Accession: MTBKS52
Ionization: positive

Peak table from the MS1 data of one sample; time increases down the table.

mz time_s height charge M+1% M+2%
593.630 250 2.6e1 - - -
664.088 250 5.5e1 1 67 -
589.143 250 1.6e1 - - -
901.648 250 1.2e1 2 67 -
594.143 251 2.0e1 - - -
697.218 251 1.9e1 - - -
112.020 252 1.2e1 - - -
484.233 252 4.3e1 - - -
141.960 253 5.9e1 - - -
111.021 253 2.7e1 - - -
115.965 253 1.1e1 - - -
634.229 253 5.0e1 - - -
757.230 253 4.9e1 - - -
330.239 253 3.2e1 - - -
130.974 254 2.4e1 - - -
476.309 254 2.2e1 - - -
128.955 254 2.9e1 - - -
463.137 255 1.8e1 - - -
154.998 255 2.4e1 - - -
355.073 255 1.8e1 - - -
450.123 256 1.7e1 - - -
110.018 256 1.3e1 - - -
341.146 256 2.0e1 - - -
530.047 256 1.6e1 - - -
1783.500 257 4.8e1 - - -
599.562 257 4.8e1 - - -
1837.429 257 4.5e1 - - -
600.539 257 2.5e1 - - -
648.605 257 1.9e1 - - -
690.099 257 1.7e1 - - -
919.401 257 1.4e1 - - -
617.157 257 5.8e1 - - -
1245.261 257 5.6e1 - - -
599.389 257 4.8e1 - - -
1211.316 257 3.8e1 - - -
694.079 257 1.2e1 - - -
918.386 258 2.3e1 - - -
102.090 259 1.6e1 - - -
694.108 259 1.5e1 - - -
339.083 259 4.2e1 - - -
100.508 260 1.2e1 - - -
609.291 261 3.3e1 - - -
186.961 261 1.7e1 - - -
111.988 261 1.3e1 - - -
608.974 261 3.3e1 3 94 -
239.131 262 4.2e1 - - -
111.023 262 2.6e1 - - -
582.154 262 1.1e1 - - -
105.035 263 5.5e1 - - -
536.230 263 5.2e1 - - -
756.197 263 5.0e1 - - -
537.242 263 2.8e1 - - -
376.086 264 3.1e1 - - -
1573.424 265 4.5e1 - - -
840.128 265 3.5e1 - - -
663.143 265 3.1e1 - - -
1464.272 265 3.0e1 - - -
657.181 265 2.6e1 - - -
652.133 265 1.3e1 - - -
793.180 265 1.1e1 - - -
647.165 265 6.1e1 - - -
801.190 265 4.3e1 1 63 -
785.208 265 3.6e1 - - -
791.004 265 2.8e1 - - -
143.112 265 1.8e1 - - -
340.056 266 2.5e1 - - -
219.106 266 4.5e1 - - -
804.447 267 3.5e1 - - -
158.007 267 1.4e1 - - -
111.988 267 1.4e1 - - -
102.091 268 1.7e1 - - -
736.757 268 6.1e1 3 117 -
360.135 268 2.4e1 - - -
612.170 268 1.4e1 - - -
113.966 269 6.0e1 - - -
737.420 269 4.7e1 - - -
611.175 269 3.7e1 - - -
209.087 269 2.3e1 - - -
475.245 269 2.2e1 - - -
678.091 269 2.2e1 - - -
536.240 270 5.1e1 - - -
593.156 270 4.3e1 - - -
653.147 271 5.0e1 - - -
358.310 271 1.4e1 - - -
593.170 272 4.3e1 - - -
130.970 272 3.6e1 - - -
686.155 272 2.5e1 - - -
201.129 272 2.2e1 - - -
682.150 272 4.0e1 - - -
139.987 272 1.1e1 - - -
110.021 273 1.4e1 - - -
415.115 273 1.5e1 - - -
588.291 273 1.1e1 - - -
102.092 275 2.0e1 - - -
756.344 276 2.5e1 - - -
110.019 276 1.3e1 - - -
142.964 276 1.2e1 - - -
128.955 277 3.3e1 - - -
107.072 277 1.5e1 - - -
201.008 277 1.5e1 - - -
